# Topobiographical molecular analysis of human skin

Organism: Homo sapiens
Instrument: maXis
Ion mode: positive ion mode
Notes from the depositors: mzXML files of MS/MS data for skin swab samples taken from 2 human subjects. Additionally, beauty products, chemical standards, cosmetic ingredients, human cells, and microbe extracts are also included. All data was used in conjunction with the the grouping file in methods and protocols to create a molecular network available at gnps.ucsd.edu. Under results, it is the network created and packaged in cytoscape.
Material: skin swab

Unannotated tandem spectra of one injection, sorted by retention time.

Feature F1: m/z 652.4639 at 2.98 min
Ion m/z: 133.0856,177.1127,178.1173,221.1385,222.1360,265.1624,307.1522,309.1920,327.2023,337.1039,338.1070,397.2440,441.2691,591.3607,635.3846,636.3892,637.3832,638.4081
Abund: 0.196,0.124,0.047,0.090,0.044,0.075,0.070,0.073,0.042,0.404,0.093,0.044,0.045,0.053,1.000,0.292,0.088,0.039

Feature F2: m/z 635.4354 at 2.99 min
Ion m/z: 129.1040,133.0852,134.0891,175.0967,177.1126,219.1260,221.1375,265.1637,267.1580,291.1230,293.1373,309.1899,321.1253,323.1433,353.2079,394.2125,397.2429,632.8727
Abund: 0.207,1.000,0.333,0.267,0.873,0.293,0.473,0.533,0.380,0.387,0.267,0.333,0.207,0.347,0.220,0.227,0.307,0.280

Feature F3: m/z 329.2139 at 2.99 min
Ion m/z: 105.0342,149.0597,181.0654,181.1236,188.1030,209.1202,211.0748,228.0957,237.0880,243.1470,245.0974,275.1107,293.1181,295.1918,311.1278,312.1312,315.1265,318.1896
Abund: 0.238,1.000,0.104,0.119,0.119,0.143,0.152,0.125,0.262,0.128,0.134,0.152,0.176,0.303,0.807,0.182,0.116,0.179

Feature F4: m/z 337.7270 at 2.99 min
Ion m/z: 102.0739,133.0863,231.0569,232.1340,241.1746,243.0648,289.1101,291.3150,301.1614,307.1652,319.2030,322.0993,329.1866,329.6824,330.1832,335.1887,336.1506,336.1904
Abund: 0.370,0.630,0.315,0.329,0.356,0.370,0.329,0.342,0.356,0.356,0.397,0.397,1.000,0.849,0.452,0.411,0.479,0.890

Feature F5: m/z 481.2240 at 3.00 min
Ion m/z: 137.0598,138.0620,194.0726,222.0676,224.0809,273.1160,284.1017,285.1112,286.1190,297.1096,401.1319,421.1649,422.1711,433.1678,434.1593,451.1729,452.1848,481.2256
Abund: 1.000,0.143,0.260,0.140,0.133,0.127,0.123,0.400,0.123,0.520,0.143,0.487,0.180,0.287,0.170,0.133,0.133,0.150

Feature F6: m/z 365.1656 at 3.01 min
Ion m/z: 93.0469,109.0281,115.0761,121.0816,146.0948,163.0385,168.0667,193.0911,218.1286,236.1397,248.0966,249.1186,317.1469,318.2217,347.1804,349.1758,363.1533,363.1932
Abund: 0.266,0.255,0.255,0.404,0.266,0.276,0.276,0.276,0.287,1.000,0.255,0.266,0.266,0.276,0.404,0.585,0.330,0.319

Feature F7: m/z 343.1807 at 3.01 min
Ion m/z: 105.0337,105.0705,106.0365,117.0703,133.1010,159.0687,159.1114,163.0755,164.0792,197.0394,202.1091,207.0914,246.0840,291.0945,293.1469,332.1461,341.1580,341.1957
Abund: 0.456,0.050,0.050,0.050,0.050,0.050,0.050,1.000,0.147,0.050,0.060,0.050,0.052,0.058,0.064,0.050,0.058,0.161

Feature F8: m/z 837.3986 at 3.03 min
Ion m/z: 117.0696,167.0696,173.0610,190.0619,205.0850,207.0626,217.0859,235.0964,265.1063,266.1099,315.0853,316.0916,330.1082,331.1168,369.1329,383.1498,401.1589,419.1781
Abund: 0.111,0.222,0.248,0.211,0.363,0.105,0.310,0.276,1.000,0.258,0.288,0.115,0.248,0.250,0.173,0.190,0.695,0.109

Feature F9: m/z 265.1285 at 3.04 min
Ion m/z: 95.0502,115.0524,132.0600,145.0653,147.0442,155.1116,173.0594,190.0622,191.0685,203.0718,205.0880,207.1006,209.1169,217.0868,227.0591,245.0681,249.1482,263.1233
Abund: 0.110,0.369,0.165,0.199,0.229,0.157,0.623,0.356,0.127,0.292,1.000,0.301,0.259,0.254,0.288,0.136,0.140,0.212

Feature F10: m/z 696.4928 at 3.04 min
Ion m/z: 131.0709,133.0881,177.1113,219.1233,221.1396,227.0570,265.1636,353.2128,441.2638,459.2797,485.2903,503.3021,509.1974,600.1927,635.3820,679.4104,680.4155,681.4361
Abund: 0.060,0.201,0.296,0.063,0.103,0.055,0.134,0.077,0.072,0.071,0.072,0.058,0.058,0.055,0.064,1.000,0.232,0.089

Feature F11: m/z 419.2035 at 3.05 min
Ion m/z: 115.0549,117.0708,145.0641,156.0580,167.0716,190.0675,203.0690,205.0862,217.0873,223.0944,233.0748,235.0979,247.0981,265.1080,330.1089,383.1599,401.1709,402.1779
Abund: 0.207,0.160,0.250,0.217,0.193,0.140,0.170,1.000,0.373,0.143,0.267,0.600,0.277,0.163,0.287,0.530,0.453,0.173

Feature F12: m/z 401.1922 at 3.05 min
Ion m/z: 123.0411,171.0958,187.0933,211.0947,212.0975,213.0737,213.0992,217.0857,231.0805,233.0679,247.1044,259.0798,319.1390,333.1976,383.1644,384.1596,385.1737,399.1898
Abund: 0.030,0.018,0.019,1.000,0.118,0.019,0.046,0.032,0.019,0.022,0.028,0.020,0.019,0.019,0.127,0.027,0.020,0.031
